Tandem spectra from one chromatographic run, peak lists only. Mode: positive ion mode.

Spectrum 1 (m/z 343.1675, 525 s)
105.0339 = 0.209
106.0364 = 0.040
107.9661 = 0.036
133.0874 = 0.038
159.1171 = 0.047
163.0753 = 1.000
164.0779 = 0.259
186.1305 = 0.040
189.9501 = 0.047
191.1000 = 0.036
341.2688 = 0.047
341.3882 = 0.034

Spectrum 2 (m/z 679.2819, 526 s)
209.1814 = 0.046
283.2637 = 0.110
335.2052 = 0.048
337.1042 = 0.668
338.1035 = 0.128
365.1345 = 1.000
366.1388 = 0.269
367.1399 = 0.057
559.4566 = 0.045
607.3705 = 0.045
676.6013 = 0.111
677.4538 = 0.055
677.4891 = 0.068
677.6163 = 0.046

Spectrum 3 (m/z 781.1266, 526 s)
173.1545 = 0.145
175.1319 = 0.081
231.1983 = 0.086
233.1750 = 0.175
244.1660 = 0.074
283.2616 = 0.206
291.2191 = 0.104
338.1003 = 0.084
355.2176 = 0.081
365.1343 = 1.000
366.1378 = 0.254
712.4216 = 0.074
778.6569 = 0.076
779.5479 = 0.089

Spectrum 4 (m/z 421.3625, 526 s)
109.0998 = 0.166
149.0233 = 0.628
150.0217 = 0.175
159.1162 = 0.251
173.1316 = 0.170
199.1437 = 0.260
203.1752 = 0.170
217.1597 = 1.000
217.1953 = 0.161
218.1627 = 0.287
231.1746 = 0.220
243.1747 = 0.238
307.2427 = 0.170
337.1040 = 0.260

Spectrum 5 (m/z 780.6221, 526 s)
115.1109 = 0.060
117.0910 = 0.120
231.1936 = 0.056
233.1732 = 0.134
255.2291 = 0.060
337.1005 = 0.100
338.1129 = 0.062
365.1360 = 1.000
366.1403 = 0.184
367.1383 = 0.074
776.6217 = 0.062
777.5366 = 0.072
778.0646 = 0.058
778.6699 = 0.084

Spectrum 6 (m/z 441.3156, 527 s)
173.1341 = 0.513
175.0137 = 0.590
200.1512 = 0.692
203.1807 = 0.564
219.1757 = 0.615
257.2453 = 0.718
300.1856 = 0.564
304.1073 = 0.564
307.2656 = 0.538
315.1539 = 0.564
389.7042 = 0.590
423.3553 = 0.898
438.5056 = 1.000
439.4092 = 0.590

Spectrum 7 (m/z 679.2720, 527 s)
199.1709 = 0.058
261.1087 = 0.049
283.2616 = 0.074
337.1050 = 0.485
338.1096 = 0.193
365.1360 = 1.000
366.1400 = 0.188
367.1425 = 0.058
663.4368 = 0.045
675.4809 = 0.043
676.5195 = 0.040
676.6035 = 0.040
677.4439 = 0.041
677.5002 = 0.045

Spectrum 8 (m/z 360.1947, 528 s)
105.0338 = 0.414
106.0373 = 0.033
107.0390 = 0.022
163.0757 = 1.000
164.0796 = 0.145
218.0880 = 0.022
252.1148 = 0.022

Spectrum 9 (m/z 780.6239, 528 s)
107.9718 = 0.050
115.1107 = 0.059
117.0897 = 0.116
173.1531 = 0.204
175.1350 = 0.067
214.1655 = 0.056
233.1719 = 0.064
255.2333 = 0.053
283.2566 = 0.077
337.1038 = 0.050
365.1360 = 1.000
366.1376 = 0.146
778.5449 = 0.050
778.6058 = 0.069

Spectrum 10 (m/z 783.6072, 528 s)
115.1109 = 0.073
117.0925 = 0.077
173.1554 = 0.054
175.1333 = 0.045
233.1719 = 0.061
365.1364 = 1.000
366.1386 = 0.299
367.1381 = 0.068
441.2957 = 0.046
443.8549 = 0.049
780.5912 = 0.260
781.0933 = 0.377
781.5903 = 0.251
782.0938 = 0.089

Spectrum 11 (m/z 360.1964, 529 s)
105.0336 = 0.323
106.0361 = 0.096
107.9614 = 0.024
135.0512 = 0.036
163.0754 = 1.000
164.0782 = 0.235
195.0646 = 0.022
267.2648 = 0.025
279.1972 = 0.021

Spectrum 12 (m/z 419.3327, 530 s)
117.0724 = 0.091
121.0292 = 0.121
127.1480 = 0.368
149.0241 = 1.000
150.0258 = 0.183
161.1021 = 0.067
167.0359 = 0.199
171.1373 = 0.067
189.1261 = 0.062
276.1671 = 0.097
293.1731 = 0.169
337.1118 = 0.091
403.4426 = 0.065
417.4028 = 0.065

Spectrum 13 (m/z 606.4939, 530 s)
93.0714 = 0.357
151.1122 = 0.643
231.1953 = 0.386
262.1184 = 0.386
283.2638 = 0.643
327.7522 = 0.386
365.1380 = 0.414
366.1456 = 0.500
589.5630 = 0.400
597.9578 = 1.000
600.4271 = 0.528
603.4031 = 0.471
603.4730 = 0.371
604.5035 = 0.814

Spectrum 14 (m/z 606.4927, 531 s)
115.1132 = 0.170
173.1522 = 0.419
175.1349 = 0.166
231.1899 = 0.162
233.1718 = 0.241
243.1743 = 0.150
283.2615 = 0.186
298.7396 = 0.182
597.9522 = 1.000
598.4551 = 0.672
598.9539 = 0.253
600.4371 = 0.206
600.9136 = 0.142
604.5563 = 0.190

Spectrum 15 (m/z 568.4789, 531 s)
117.0896 = 0.108
125.0944 = 0.266
139.0858 = 0.125
167.1070 = 0.203
185.1364 = 0.112
195.1011 = 0.282
214.1654 = 0.112
253.2208 = 0.178
259.1629 = 0.170
277.1804 = 0.349
295.1913 = 1.000
296.1936 = 0.340
297.1953 = 0.116
566.5626 = 0.158

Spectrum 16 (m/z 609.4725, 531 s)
115.1141 = 0.142
173.1184 = 0.156
173.1519 = 0.254
423.3622 = 0.249
424.3649 = 0.254
597.9541 = 0.410
598.4590 = 0.161
598.9543 = 0.199
600.4340 = 0.191
601.4192 = 0.139
606.4662 = 0.475
606.9662 = 1.000
607.4692 = 0.333
607.9694 = 0.279

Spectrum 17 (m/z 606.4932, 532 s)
115.1126 = 0.286
117.0919 = 0.159
173.1544 = 0.480
231.1961 = 0.246
233.1739 = 0.228
241.1957 = 0.173
243.1770 = 0.173
289.2388 = 0.165
423.3620 = 0.156
597.9571 = 1.000
598.4568 = 0.910
598.9521 = 0.367
600.4335 = 0.173
600.9337 = 0.277

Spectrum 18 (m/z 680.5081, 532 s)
251.0441 = 0.074
261.1115 = 0.102
307.1078 = 0.061
327.0769 = 0.298
337.1039 = 0.420
365.1351 = 1.000
366.1403 = 0.280
383.1422 = 0.415
384.1401 = 0.080
439.2040 = 0.309
440.2032 = 0.090
495.2661 = 0.150
663.4548 = 0.585
664.4604 = 0.320

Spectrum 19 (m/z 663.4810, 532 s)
231.1964 = 0.203
251.0454 = 0.432
269.2447 = 0.250
272.1987 = 0.216
327.0813 = 0.574
328.0837 = 0.311
383.1415 = 1.000
384.1470 = 0.209
439.1995 = 0.669
440.2087 = 0.209
495.2717 = 0.351
551.3274 = 0.216
607.3898 = 0.480
661.4857 = 0.236

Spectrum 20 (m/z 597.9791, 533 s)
115.1116 = 0.314
117.0919 = 0.171
173.1535 = 1.000
175.1316 = 0.253
214.1547 = 0.237
231.1951 = 0.380
249.2085 = 0.180
270.2197 = 0.196
272.1953 = 0.180
272.6974 = 0.355
298.7394 = 0.367
317.1721 = 0.265
327.7619 = 0.233
328.2547 = 0.184

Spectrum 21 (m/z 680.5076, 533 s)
327.0784 = 0.295
337.1063 = 0.517
338.1067 = 0.126
365.1361 = 0.767
366.1423 = 0.265
383.1394 = 0.506
384.1426 = 0.161
439.2025 = 0.406
440.2045 = 0.258
495.2669 = 0.164
607.3860 = 0.116
663.4554 = 1.000
664.4598 = 0.477
665.4653 = 0.136

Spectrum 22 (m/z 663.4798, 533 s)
233.1706 = 0.261
251.0467 = 0.233
327.0791 = 1.000
328.0803 = 0.200
383.1432 = 0.711
384.1452 = 0.339
439.2034 = 0.772
440.2042 = 0.289
495.2633 = 0.378
607.3893 = 0.678
608.3922 = 0.306
629.3994 = 0.189
661.4626 = 0.228
661.5106 = 0.289

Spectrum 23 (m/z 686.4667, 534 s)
159.1347 = 0.381
175.1333 = 0.397
244.1661 = 0.413
245.1208 = 0.397
272.1855 = 0.381
284.1657 = 0.492
293.2189 = 0.444
359.2574 = 0.413
397.3437 = 0.444
490.3691 = 0.444
665.4603 = 0.571
666.4647 = 1.000
667.4630 = 0.413
682.9908 = 0.444

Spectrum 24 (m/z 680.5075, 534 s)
327.0797 = 0.269
337.1044 = 0.367
338.1080 = 0.076
365.1356 = 0.770
366.1398 = 0.116
383.1403 = 0.348
384.1439 = 0.076
439.2025 = 0.440
440.2036 = 0.088
495.2652 = 0.200
607.3888 = 0.131
663.4539 = 1.000
664.4559 = 0.524
665.4608 = 0.104

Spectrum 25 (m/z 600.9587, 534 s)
115.1107 = 0.392
117.0903 = 0.401
173.1524 = 0.636
214.1537 = 0.370
231.1944 = 0.410
233.1751 = 0.259
269.7200 = 0.395
272.6993 = 0.225
317.1719 = 0.278
365.1284 = 0.204
597.9557 = 0.830
598.4559 = 1.000
598.9617 = 0.534
599.4512 = 0.213

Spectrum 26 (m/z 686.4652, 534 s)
154.0939 = 0.510
163.1476 = 0.529
202.1815 = 0.431
215.1587 = 0.431
255.1512 = 0.451
266.1769 = 0.451
331.2059 = 0.451
370.2156 = 0.569
407.3857 = 0.569
415.2405 = 0.628
441.2030 = 0.471
570.4297 = 0.471
665.4678 = 1.000
666.4660 = 0.745

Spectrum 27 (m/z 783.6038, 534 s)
115.1125 = 0.048
117.0919 = 0.048
173.1546 = 0.114
231.1949 = 0.060
233.1664 = 0.029
298.7396 = 0.038
365.1362 = 1.000
366.1387 = 0.177
367.1443 = 0.068
773.0716 = 0.049
780.5955 = 0.327
781.0936 = 0.725
781.5954 = 0.393
782.0936 = 0.080

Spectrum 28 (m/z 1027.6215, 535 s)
153.0664 = 0.030
229.1532 = 0.031
243.1010 = 0.029
320.9133 = 0.029
365.1367 = 1.000
366.1371 = 0.219
367.1395 = 0.059
496.2791 = 0.030
525.3028 = 0.033
561.4101 = 0.033
664.4597 = 0.045
685.4384 = 0.160
686.4281 = 0.083
925.0035 = 0.030

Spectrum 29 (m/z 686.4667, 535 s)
168.0986 = 0.684
178.0926 = 0.710
206.1445 = 0.921
215.1675 = 0.737
233.1698 = 0.921
243.1761 = 0.658
337.1010 = 0.921
339.7637 = 0.895
364.7502 = 0.710
440.2168 = 0.816
593.7609 = 0.710
665.4625 = 1.000
666.4550 = 1.000
684.5151 = 0.684

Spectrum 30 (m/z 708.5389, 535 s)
131.0540 = 0.037
327.0785 = 0.151
365.1356 = 1.000
366.1374 = 0.329
383.1426 = 0.192
439.2066 = 0.241
440.2078 = 0.089
495.2668 = 0.130
496.2647 = 0.044
608.3943 = 0.060
663.4507 = 0.228
664.4539 = 0.137
665.4632 = 0.041
705.4567 = 0.046

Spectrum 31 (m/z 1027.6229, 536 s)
151.1171 = 0.024
163.0766 = 0.031
243.1000 = 0.022
287.1397 = 0.022
365.1353 = 1.000
366.1371 = 0.292
367.1436 = 0.050
383.1446 = 0.023
448.8576 = 0.022
611.4332 = 0.029
663.4520 = 0.047
685.4337 = 0.134
686.4415 = 0.035
1025.6766 = 0.022

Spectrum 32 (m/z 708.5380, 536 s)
327.0811 = 0.175
328.0808 = 0.081
365.1368 = 1.000
366.1375 = 0.229
367.1373 = 0.074
383.1385 = 0.214
384.1453 = 0.051
439.2040 = 0.252
440.2087 = 0.107
495.2628 = 0.161
663.4523 = 0.302
664.4559 = 0.138
665.4565 = 0.049
706.5060 = 0.083

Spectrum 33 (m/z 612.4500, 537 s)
115.1137 = 0.066
117.0897 = 0.054
173.1532 = 0.086
214.1548 = 0.060
231.1953 = 0.052
243.1723 = 0.054
272.1977 = 0.049
600.4310 = 0.116
600.9328 = 0.148
601.4303 = 0.083
608.9453 = 0.952
609.4473 = 1.000
609.9472 = 0.555
610.4473 = 0.199

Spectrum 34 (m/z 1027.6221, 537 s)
365.1364 = 1.000
366.1389 = 0.224
367.1469 = 0.029
439.2090 = 0.021
496.2647 = 0.028
664.4581 = 0.057
665.4584 = 0.021
685.4329 = 0.123
686.4462 = 0.052
687.4456 = 0.035

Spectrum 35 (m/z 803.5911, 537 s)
112.0869 = 0.231
141.1129 = 1.000
142.1161 = 0.130
233.1747 = 0.080
243.1574 = 0.080
309.1658 = 0.087
365.1321 = 0.100
440.1991 = 0.080
458.2914 = 0.090
495.2646 = 0.375
505.3007 = 0.084
515.8942 = 0.080
573.4537 = 0.084
733.5067 = 0.167

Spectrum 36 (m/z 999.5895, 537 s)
122.0989 = 0.036
200.8605 = 0.033
235.9445 = 0.033
335.1834 = 0.032
337.1047 = 1.000
338.1089 = 0.168
339.1092 = 0.046
389.1351 = 0.035
485.4679 = 0.035
685.4365 = 0.197
686.4376 = 0.117
687.4424 = 0.040
996.1262 = 0.031
997.7110 = 0.033

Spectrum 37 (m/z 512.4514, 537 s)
99.0443 = 0.090
101.0617 = 0.075
113.0584 = 0.085
119.0794 = 0.049
133.1001 = 0.086
151.1113 = 0.047
175.1097 = 0.068
177.1360 = 0.053
193.1229 = 0.229
195.1672 = 0.055
211.1332 = 1.000
212.1359 = 0.182
373.1939 = 0.047
495.3897 = 0.081

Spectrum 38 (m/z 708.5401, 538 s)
307.1032 = 0.046
327.0798 = 0.089
328.0818 = 0.048
365.1346 = 1.000
366.1408 = 0.138
383.1405 = 0.156
384.1411 = 0.069
439.2021 = 0.173
440.2038 = 0.063
495.2667 = 0.180
663.4523 = 0.285
664.4604 = 0.139
665.4543 = 0.043
705.4904 = 0.043

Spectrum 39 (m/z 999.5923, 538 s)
197.1136 = 0.031
268.1886 = 0.036
337.1035 = 1.000
338.1066 = 0.328
338.2041 = 0.030
339.1132 = 0.063
497.2836 = 0.029
683.4865 = 0.034
685.4373 = 0.227
686.4359 = 0.138
687.4467 = 0.034
697.8292 = 0.031
908.6528 = 0.029
988.1602 = 0.030

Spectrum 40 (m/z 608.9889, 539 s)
115.1117 = 0.083
173.1532 = 0.209
233.1756 = 0.065
243.1784 = 0.070
269.7170 = 0.094
298.7401 = 0.084
597.9560 = 0.290
598.4564 = 0.215
598.9603 = 0.172
600.4326 = 0.098
600.9327 = 0.107
606.4686 = 1.000
606.9688 = 0.648
607.4706 = 0.392

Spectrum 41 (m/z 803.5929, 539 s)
97.0294 = 0.079
97.0705 = 0.079
98.0721 = 0.098
112.0893 = 0.218
117.0896 = 0.079
141.1143 = 1.000
142.1146 = 0.136
391.2087 = 0.098
439.2057 = 0.085
495.2686 = 0.339
507.6051 = 0.089
733.5148 = 0.165
734.5060 = 0.079
801.2162 = 0.082

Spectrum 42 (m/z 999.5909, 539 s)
141.1135 = 0.030
147.1136 = 0.033
225.0424 = 0.031
226.9584 = 0.034
337.1040 = 1.000
338.1079 = 0.224
339.1062 = 0.089
491.3161 = 0.035
495.2683 = 0.049
664.4562 = 0.033
685.4344 = 0.216
686.4345 = 0.134
915.6424 = 0.058
926.2072 = 0.031

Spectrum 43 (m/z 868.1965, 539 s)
115.1103 = 0.331
117.0912 = 0.628
125.0984 = 0.289
173.1535 = 1.000
174.1375 = 0.322
175.1339 = 0.314
231.1909 = 0.265
255.2341 = 0.273
291.2155 = 0.289
347.2846 = 0.273
429.2827 = 0.421
523.3381 = 0.364
859.6465 = 0.289
866.6795 = 0.356

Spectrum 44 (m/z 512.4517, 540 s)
99.0439 = 0.182
112.1206 = 0.111
113.0629 = 0.095
133.0987 = 0.186
134.1063 = 0.095
151.1100 = 0.099
175.1073 = 0.138
176.1147 = 0.091
177.0936 = 0.138
193.1218 = 0.379
211.1331 = 1.000
212.1369 = 0.182
232.8882 = 0.095
479.4160 = 0.130

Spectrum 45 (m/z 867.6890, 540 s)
115.0738 = 0.600
115.1120 = 0.862
117.0931 = 0.554
170.0452 = 0.400
173.1521 = 0.769
213.2149 = 0.385
231.1949 = 1.000
298.7397 = 0.400
310.3084 = 0.446
786.5333 = 0.431
795.5363 = 0.416
860.1665 = 0.385
864.6147 = 1.000
865.6130 = 0.800

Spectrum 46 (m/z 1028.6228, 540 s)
163.0358 = 0.035
163.0728 = 0.043
243.0953 = 0.051
314.2062 = 0.037
326.3246 = 0.035
351.0517 = 0.035
365.1357 = 1.000
366.1371 = 0.279
367.1502 = 0.043
685.4281 = 0.121
686.4317 = 0.048
687.4382 = 0.060
741.7995 = 0.037
870.0728 = 0.037

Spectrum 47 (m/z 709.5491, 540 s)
327.0791 = 0.105
365.1354 = 1.000
366.1372 = 0.353
367.1393 = 0.061
383.1398 = 0.158
439.2043 = 0.183
495.2653 = 0.139
496.2738 = 0.065
663.4546 = 0.275
664.4524 = 0.117
665.4681 = 0.052
706.5035 = 0.053
706.5432 = 0.052
706.5907 = 0.064

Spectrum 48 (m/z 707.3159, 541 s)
157.1171 = 0.035
309.2813 = 0.036
365.1361 = 1.000
366.1425 = 0.188
367.1373 = 0.049
383.1372 = 0.168
439.2021 = 0.133
440.2062 = 0.062
495.2624 = 0.048
663.4506 = 0.163
664.4485 = 0.087
665.4639 = 0.050
675.4899 = 0.046
704.5418 = 0.035

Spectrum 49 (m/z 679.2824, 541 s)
283.2617 = 0.102
327.0773 = 0.370
337.1034 = 0.558
338.1093 = 0.120
365.1353 = 0.709
366.1389 = 0.284
383.1402 = 0.454
439.2039 = 0.457
440.2040 = 0.142
495.2671 = 0.224
496.2675 = 0.114
663.4528 = 1.000
664.4543 = 0.400
665.4630 = 0.125

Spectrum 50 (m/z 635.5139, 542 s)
173.1508 = 0.416
175.1338 = 0.528
233.1743 = 0.393
283.2636 = 0.798
291.2162 = 0.393
298.7378 = 0.551
325.1981 = 0.326
395.3766 = 0.405
626.9802 = 0.753
627.4813 = 0.573
628.9009 = 0.337
632.3717 = 0.405
632.5836 = 0.382
633.4681 = 1.000

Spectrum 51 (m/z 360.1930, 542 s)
105.0338 = 0.297
107.0397 = 0.021
107.9671 = 0.049
135.1159 = 0.024
143.0902 = 0.022
146.0690 = 0.021
162.9319 = 0.022
163.0758 = 1.000
164.0776 = 0.125

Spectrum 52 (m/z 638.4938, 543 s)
115.1118 = 0.149
173.1542 = 0.192
175.1317 = 0.119
231.1936 = 0.117
233.1705 = 0.110
269.7162 = 0.106
626.9750 = 0.325
627.4760 = 0.259
628.4834 = 0.135
629.9523 = 0.119
635.4882 = 1.000
635.9924 = 0.761
636.4926 = 0.507
636.9933 = 0.266

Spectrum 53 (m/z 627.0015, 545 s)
115.1115 = 0.571
173.1532 = 1.000
185.1321 = 0.246
231.1958 = 0.655
269.7154 = 0.404
272.1941 = 0.232
272.6955 = 0.232
298.7475 = 0.384
310.2294 = 0.251
423.3583 = 0.251
424.3458 = 0.241
624.4666 = 0.256
624.8043 = 0.419
625.4727 = 0.315

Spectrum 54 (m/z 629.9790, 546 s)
115.1105 = 0.452
117.0905 = 0.361
173.1549 = 0.730
231.1955 = 0.411
232.1992 = 0.253
233.1733 = 0.278
270.2194 = 0.245
298.7365 = 0.286
327.7617 = 0.427
356.7851 = 0.232
626.9712 = 1.000
627.4764 = 0.946
627.9792 = 0.523
628.4711 = 0.411

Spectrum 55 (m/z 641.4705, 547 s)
115.1131 = 0.049
117.0916 = 0.027
173.1529 = 0.051
185.1329 = 0.030
214.1533 = 0.027
243.1762 = 0.064
629.4477 = 0.075
629.9512 = 0.065
630.4561 = 0.051
637.9659 = 1.000
638.4681 = 0.966
638.9695 = 0.603
639.4708 = 0.175
639.9694 = 0.045

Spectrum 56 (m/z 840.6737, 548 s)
115.1098 = 0.060
175.1490 = 0.058
199.1693 = 0.079
227.2009 = 1.000
228.2029 = 0.217
365.1361 = 0.062
439.3298 = 0.062
485.3015 = 0.062
522.1450 = 0.055
623.4429 = 0.067
640.4460 = 0.053
640.9794 = 0.060
831.1147 = 0.055
838.6359 = 0.083

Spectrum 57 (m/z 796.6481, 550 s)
110.1080 = 0.076
227.2005 = 1.000
228.2051 = 0.157
283.2648 = 0.102
309.2882 = 0.102
310.2680 = 0.090
337.1061 = 0.087
561.4006 = 0.108
640.9540 = 0.079
700.5593 = 0.076
792.5616 = 0.076
793.5585 = 0.114
794.4434 = 0.079
794.6375 = 0.108

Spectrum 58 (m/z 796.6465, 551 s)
135.1159 = 0.062
141.1141 = 0.100
199.1694 = 0.067
227.2003 = 1.000
228.2048 = 0.356
255.2305 = 0.085
309.2733 = 0.069
311.2986 = 0.089
330.2478 = 0.069
337.1073 = 0.091
365.1382 = 0.087
694.4655 = 0.069
701.5582 = 0.105
705.5157 = 0.067

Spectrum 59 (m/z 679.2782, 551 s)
283.2577 = 0.075
284.2630 = 0.071
337.1047 = 0.477
338.1068 = 0.077
339.1158 = 0.044
365.1360 = 1.000
366.1390 = 0.258
367.1399 = 0.048
383.1383 = 0.058
439.2083 = 0.048
664.4544 = 0.036
676.6074 = 0.034
677.5184 = 0.043
677.6135 = 0.048

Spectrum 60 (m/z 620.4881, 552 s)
115.1110 = 0.519
117.0922 = 0.557
175.1282 = 0.519
183.0969 = 0.354
227.2041 = 0.367
231.1896 = 0.468
298.7500 = 0.607
301.2122 = 0.519
337.1021 = 0.418
365.1367 = 0.734
604.5298 = 0.633
617.4524 = 1.000
618.1329 = 0.443
618.4694 = 0.481

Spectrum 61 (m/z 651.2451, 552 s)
111.1180 = 0.056
143.1116 = 0.056
227.2022 = 0.083
279.0179 = 0.056
323.2967 = 0.144
337.1033 = 1.000
338.1095 = 0.292
339.1076 = 0.105
365.1369 = 0.061
631.5049 = 0.067
648.5360 = 0.081
649.3455 = 0.070
649.4317 = 0.070
649.4847 = 0.114

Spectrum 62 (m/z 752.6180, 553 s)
199.1717 = 0.071
227.2016 = 1.000
228.2030 = 0.108
229.2007 = 0.052
255.2334 = 0.056
256.2371 = 0.064
269.2478 = 0.059
270.2458 = 0.061
283.2620 = 0.115
337.1051 = 0.059
365.1376 = 0.097
409.3825 = 0.049
483.8570 = 0.049
750.6426 = 0.115

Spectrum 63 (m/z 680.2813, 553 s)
283.2621 = 0.046
284.2642 = 0.037
291.1627 = 0.033
337.1059 = 0.472
338.1068 = 0.091
359.2511 = 0.033
365.1345 = 1.000
366.1383 = 0.331
367.1436 = 0.047
383.1404 = 0.033
663.4471 = 0.082
664.4600 = 0.032
677.5217 = 0.037
678.4836 = 0.050

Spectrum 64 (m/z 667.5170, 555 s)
115.1089 = 0.247
173.1537 = 0.172
233.1736 = 0.172
269.7130 = 0.168
309.2743 = 0.154
365.1310 = 0.186
655.9960 = 0.183
656.9888 = 0.229
658.4583 = 0.143
658.5056 = 0.122
664.5077 = 1.000
665.0104 = 0.964
665.5133 = 0.759
666.0159 = 0.269

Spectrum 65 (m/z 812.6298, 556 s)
117.0913 = 0.257
173.1549 = 0.409
283.2675 = 0.219
284.2698 = 0.156
337.1063 = 0.262
365.1366 = 0.359
366.1345 = 0.203
801.4082 = 0.139
808.6771 = 0.219
809.6194 = 0.696
809.6893 = 0.346
810.1126 = 1.000
810.6150 = 0.409
811.1116 = 0.190

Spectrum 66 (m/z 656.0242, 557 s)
115.1112 = 0.357
117.0902 = 0.600
173.1546 = 0.704
174.1567 = 0.426
214.1615 = 0.452
231.1963 = 1.000
233.1773 = 0.652
269.7193 = 0.557
270.2242 = 0.417
337.1014 = 0.487
338.1099 = 0.417
411.3618 = 0.861
412.3633 = 0.443
654.5083 = 0.400

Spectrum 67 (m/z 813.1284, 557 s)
115.1113 = 0.363
117.0899 = 0.155
173.1539 = 0.209
283.2620 = 0.180
284.2657 = 0.144
347.2810 = 0.144
365.1359 = 0.421
499.3445 = 0.176
801.6091 = 0.205
809.6108 = 0.946
810.1118 = 0.853
810.6183 = 1.000
811.1163 = 0.284
811.6257 = 0.212

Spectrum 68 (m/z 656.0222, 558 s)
115.1122 = 0.223
117.0914 = 0.208
173.1536 = 1.000
174.1570 = 0.188
231.1969 = 0.459
243.1733 = 0.243
269.7159 = 0.282
272.1967 = 0.259
298.7383 = 0.294
309.2790 = 0.263
337.1041 = 0.372
338.1095 = 0.310
401.2322 = 0.329
654.5117 = 0.259

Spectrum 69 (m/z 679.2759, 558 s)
233.1766 = 0.043
239.1498 = 0.051
269.2413 = 0.064
281.2540 = 0.041
283.2604 = 0.151
289.2288 = 0.045
327.0770 = 0.049
337.1051 = 0.714
338.1066 = 0.173
365.1365 = 1.000
366.1380 = 0.416
367.1441 = 0.094
383.1388 = 0.058
677.4601 = 0.047

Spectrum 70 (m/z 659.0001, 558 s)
115.1113 = 0.379
173.1540 = 0.438
231.1975 = 0.294
233.1746 = 0.226
269.7113 = 0.298
270.2203 = 0.213
309.2792 = 0.472
310.2785 = 0.234
655.5115 = 0.230
655.9960 = 0.851
656.4996 = 1.000
657.0021 = 0.362
657.4653 = 0.396
657.4975 = 0.281

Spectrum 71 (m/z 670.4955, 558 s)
115.1108 = 0.036
173.1524 = 0.062
231.1955 = 0.034
243.1731 = 0.027
272.1966 = 0.027
371.2413 = 0.027
658.4747 = 0.048
658.9705 = 0.049
659.4763 = 0.036
666.9877 = 0.865
667.4904 = 1.000
667.9926 = 0.500
668.4909 = 0.229
668.9949 = 0.049

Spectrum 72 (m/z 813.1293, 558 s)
117.0910 = 0.123
173.1528 = 0.205
174.1565 = 0.192
283.2626 = 0.190
365.1347 = 0.321
499.3338 = 0.169
801.0864 = 0.144
809.6125 = 1.000
809.6883 = 0.177
810.1154 = 0.828
810.6165 = 0.574
811.1206 = 0.377
811.5750 = 0.131
811.6158 = 0.133

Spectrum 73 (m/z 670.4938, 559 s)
115.1116 = 0.067
173.1534 = 0.064
214.1530 = 0.048
231.1951 = 0.034
243.1728 = 0.027
658.4666 = 0.035
658.9741 = 0.032
659.4774 = 0.027
666.9869 = 0.785
667.4893 = 1.000
667.9911 = 0.444
668.4928 = 0.215

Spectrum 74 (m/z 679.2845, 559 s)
173.1511 = 0.042
255.2256 = 0.061
283.2610 = 0.120
289.2449 = 0.048
337.1031 = 0.504
337.1541 = 0.042
338.1078 = 0.149
365.1379 = 1.000
366.1388 = 0.145
377.2339 = 0.040
663.4495 = 0.055
676.6193 = 0.058
677.4465 = 0.075
677.6091 = 0.048

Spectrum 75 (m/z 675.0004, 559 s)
173.1550 = 0.054
255.2416 = 0.052
283.2614 = 0.188
284.2675 = 0.061
337.1032 = 0.514
338.1077 = 0.093
365.1361 = 1.000
366.1361 = 0.058
666.9904 = 0.054
668.1514 = 0.054
670.9724 = 0.076
671.4736 = 0.158
672.5145 = 0.080
672.8325 = 0.050

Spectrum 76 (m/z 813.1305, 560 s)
115.1124 = 0.151
117.0908 = 0.132
173.1543 = 0.179
233.1752 = 0.091
283.2625 = 0.125
284.2638 = 0.091
365.1347 = 0.316
366.1394 = 0.142
499.3397 = 0.110
809.6143 = 0.648
810.1155 = 1.000
810.6166 = 0.555
811.1196 = 0.206
811.6126 = 0.117

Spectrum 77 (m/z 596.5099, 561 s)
107.0854 = 0.112
125.0962 = 0.122
195.1014 = 0.186
196.1059 = 0.082
213.1122 = 0.106
277.1798 = 0.249
278.1823 = 0.070
293.1757 = 0.100
295.1905 = 1.000
296.1912 = 0.297
411.3598 = 0.629
412.3653 = 0.287
593.5052 = 0.078
594.4337 = 0.100

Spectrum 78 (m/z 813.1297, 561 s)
115.1133 = 0.220
173.1505 = 0.140
174.1567 = 0.088
231.1952 = 0.156
283.2675 = 0.227
365.1333 = 0.114
499.3391 = 0.128
801.6136 = 0.074
809.6126 = 0.668
809.6928 = 0.092
810.1142 = 1.000
810.6166 = 0.922
811.1135 = 0.237
811.6183 = 0.123

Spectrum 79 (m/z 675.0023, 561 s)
255.2339 = 0.106
283.2606 = 0.480
337.1036 = 0.492
338.1121 = 0.127
365.1358 = 1.000
366.1388 = 0.120
395.3687 = 0.096
482.6904 = 0.067
666.4774 = 0.084
670.9547 = 0.166
671.4816 = 0.127
672.0272 = 0.072
672.4914 = 0.146
673.4902 = 0.132

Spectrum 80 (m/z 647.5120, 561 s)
115.1136 = 0.067
117.0897 = 0.083
118.0944 = 0.056
231.1942 = 0.073
233.1691 = 0.067
253.2183 = 0.058
281.2518 = 0.071
337.1045 = 1.000
338.1040 = 0.060
405.3219 = 0.065
407.3097 = 0.069
644.4509 = 0.121
645.4792 = 0.088
645.9532 = 0.087

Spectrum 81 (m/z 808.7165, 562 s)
115.1126 = 0.464
117.0934 = 0.378
159.1365 = 0.167
173.1525 = 0.485
175.1348 = 0.159
231.1999 = 0.120
233.1709 = 0.262
283.2636 = 1.000
284.2686 = 0.309
291.2142 = 0.137
365.1347 = 0.180
447.2795 = 0.124
601.4368 = 0.185
669.9696 = 0.133

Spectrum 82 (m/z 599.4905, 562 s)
107.0448 = 0.052
131.0904 = 0.034
149.0922 = 0.036
195.1040 = 0.037
277.1810 = 0.032
295.1896 = 0.173
295.2571 = 0.034
296.1913 = 0.101
297.1993 = 0.045
317.1645 = 0.033
411.3618 = 1.000
412.3647 = 0.233
413.3674 = 0.042
599.4964 = 0.035

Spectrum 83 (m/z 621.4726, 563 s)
107.0873 = 0.571
173.1525 = 0.816
175.1263 = 0.612
214.1542 = 0.612
227.1994 = 0.796
233.1740 = 0.775
243.1730 = 0.755
269.7198 = 0.571
298.7363 = 0.612
302.2068 = 0.571
553.3856 = 0.694
588.5335 = 0.796
603.4753 = 0.694
619.4621 = 1.000

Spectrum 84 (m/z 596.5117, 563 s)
107.0482 = 0.191
115.1124 = 0.088
125.0940 = 0.124
151.1123 = 0.170
157.1055 = 0.138
181.1276 = 0.099
295.1876 = 0.304
296.1906 = 0.117
411.3606 = 1.000
412.3642 = 0.293
593.4171 = 0.156
593.4971 = 0.127
594.4464 = 0.117
594.5125 = 0.131

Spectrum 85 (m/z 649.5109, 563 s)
115.1130 = 0.035
117.0892 = 0.069
174.1402 = 0.034
277.2142 = 0.049
327.7596 = 0.036
337.1048 = 1.000
338.1069 = 0.129
339.1092 = 0.054
463.2425 = 0.035
481.9875 = 0.035
646.5324 = 0.057
647.4742 = 0.044
647.5293 = 0.056
647.7377 = 0.033

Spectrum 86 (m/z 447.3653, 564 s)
99.1205 = 0.021
107.9697 = 0.020
121.0274 = 0.028
141.1645 = 0.030
142.1642 = 0.024
145.8192 = 0.023
149.0238 = 1.000
150.0266 = 0.127
167.0341 = 0.328
168.0374 = 0.081
253.1514 = 0.020
307.1916 = 0.045
365.1317 = 0.048

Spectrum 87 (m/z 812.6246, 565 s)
115.1115 = 0.079
173.1535 = 0.048
175.1344 = 0.057
231.1964 = 0.063
233.1728 = 0.064
283.2603 = 0.073
365.1366 = 1.000
366.1391 = 0.285
367.1412 = 0.045
469.3304 = 0.048
809.6158 = 0.515
810.1155 = 0.498
810.6154 = 0.317
811.1206 = 0.185

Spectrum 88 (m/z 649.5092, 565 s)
115.1142 = 0.064
173.1499 = 0.094
309.2744 = 0.057
337.0317 = 0.038
337.1049 = 1.000
338.1088 = 0.193
361.1482 = 0.040
365.7763 = 0.040
366.1414 = 0.037
421.4137 = 0.037
643.9885 = 0.037
646.2711 = 0.043
647.4781 = 0.104
647.5473 = 0.048

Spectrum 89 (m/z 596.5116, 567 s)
153.0891 = 0.066
183.1008 = 0.420
195.1047 = 0.064
213.1133 = 0.118
277.1770 = 0.243
278.1812 = 0.057
283.2578 = 0.123
284.2627 = 0.063
293.1722 = 0.099
295.1913 = 1.000
296.1949 = 0.168
563.4703 = 0.057
575.5560 = 0.079
593.5100 = 0.079

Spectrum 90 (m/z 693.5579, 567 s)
108.0894 = 0.557
115.1101 = 1.000
173.1490 = 0.846
241.2018 = 0.538
283.1710 = 0.500
297.2738 = 0.654
309.2803 = 0.962
337.0949 = 0.615
365.1302 = 0.865
381.0992 = 0.673
674.4459 = 0.538
687.5070 = 0.884
691.0178 = 0.712
691.5335 = 0.615

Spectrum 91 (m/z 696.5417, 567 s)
115.1110 = 0.183
117.0925 = 0.133
149.0952 = 0.127
173.1585 = 0.190
215.1382 = 0.107
233.1739 = 0.117
283.2657 = 0.127
685.0154 = 0.140
685.5199 = 0.110
686.0170 = 0.110
693.5272 = 1.000
694.0334 = 0.860
694.5353 = 0.447
695.0364 = 0.237

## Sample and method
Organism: Homo sapiens
MS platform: maXis
Preparation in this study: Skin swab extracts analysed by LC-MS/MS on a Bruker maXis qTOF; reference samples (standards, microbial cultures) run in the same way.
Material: skin swab
Title: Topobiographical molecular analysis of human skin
